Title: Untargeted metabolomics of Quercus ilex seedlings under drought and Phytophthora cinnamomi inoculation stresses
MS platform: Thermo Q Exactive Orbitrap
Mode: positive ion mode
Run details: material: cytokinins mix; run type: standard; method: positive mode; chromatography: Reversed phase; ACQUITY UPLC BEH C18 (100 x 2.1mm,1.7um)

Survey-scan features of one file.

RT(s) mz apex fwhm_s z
673 244.901 3.0e5 13 -
673 215.089 2.1e5 9 -
674 241.104 2.9e5 14 -
674 129.959 2.5e5 7 -
675 243.106 3.1e5 40 -
675 186.045 2.6e5 43 -
676 133.040 4.0e5 15 -
676 385.178 2.6e5 3 -
676 181.000 2.1e5 5 -
676 201.100 5.8e5 9 -
676 76.047 5.0e5 152 -
676 267.268 3.7e5 46 -
676 128.143 2.9e5 28 -
676 136.969 2.0e5 8 -
677 281.209 2.6e5 7 -
677 231.047 2.3e5 6 -
678 334.307 1.1e6 3 -
678 298.953 3.2e5 47 -
678 210.006 3.0e5 18 -
679 172.094 2.6e5 8 -
679 333.240 2.4e5 4 -
679 111.044 2.2e5 15 -
679 503.267 3.6e5 6 -
679 219.174 2.8e5 9 -
679 148.132 2.2e5 8 -
680 478.388 9.8e5 8 1
680 167.031 4.4e5 131 -
680 509.284 3.8e5 6 -
680 249.184 3.1e5 15 -
680 233.147 2.6e5 6 -
680 236.167 2.6e5 21 -
680 266.927 2.5e5 13 -
681 149.017 1.2e6 33 -
682 429.318 3.8e5 25 -
682 262.916 3.0e5 38 -
682 155.031 2.6e5 13 -
683 149.007 1.3e6 10 -
683 281.172 2.8e5 55 -
683 150.128 2.8e5 7 -
683 164.001 2.6e5 5 -
683 494.565 2.4e5 9 -
683 357.912 2.4e5 7 -
683 251.161 2.3e5 5 -
683 89.084 2.2e5 4 -
683 433.331 3.8e5 5 -
683 383.203 3.1e5 39 -
683 124.937 2.4e5 6 -
683 470.889 2.3e5 6 -
683 325.235 2.1e5 6 -
684 149.006 1.3e6 24 -
684 367.281 2.9e5 4 -
684 202.946 2.8e5 22 -
684 161.056 2.6e5 7 -
685 116.993 3.2e5 16 -
685 186.045 2.5e5 7 -
685 159.063 2.5e5 7 -
687 116.990 1.2e6 21 -
687 429.240 2.7e5 5 -
687 167.988 2.4e5 8 -
687 130.965 4.1e5 18 -
687 124.075 2.8e5 5 -
688 116.981 1.3e6 24 -
688 201.037 4.1e5 86 -
688 116.972 3.3e5 56 -
688 272.185 2.8e5 21 -
688 405.259 2.2e5 5 -
689 116.982 1.3e6 10 -
689 314.885 3.0e5 23 -
689 233.147 2.6e5 5 -
690 331.208 3.6e5 24 -
690 389.250 3.3e5 8 -
690 104.107 3.0e5 39 -
690 231.084 2.9e5 22 -
690 231.047 2.8e5 9 -
691 149.018 1.3e6 120 -
691 150.026 3.1e5 16 -
691 220.967 2.8e5 6 -
692 116.990 1.3e6 11 -
692 449.360 1.1e6 3 -
692 402.902 3.8e5 47 -
692 243.106 3.5e5 19 -
692 140.961 2.9e5 59 -
692 101.099 2.8e5 9 -
693 447.217 2.6e5 28 -
693 228.955 2.1e5 11 -
694 188.061 7.9e5 152 -
694 133.029 5.3e5 54 -
694 295.151 3.0e5 6 -
694 165.088 3.0e5 8 -
694 480.850 2.9e5 17 -
694 224.927 2.4e5 5 -
695 485.302 9.8e5 4 -
695 229.141 3.5e5 47 -
696 483.344 3.5e5 5 -
698 362.339 1.3e6 3 -
698 161.056 3.5e5 7 -
698 385.292 3.4e5 14 -
698 114.040 3.1e5 8 -
698 139.988 3.1e5 32 -
698 770.850 2.9e5 36 -
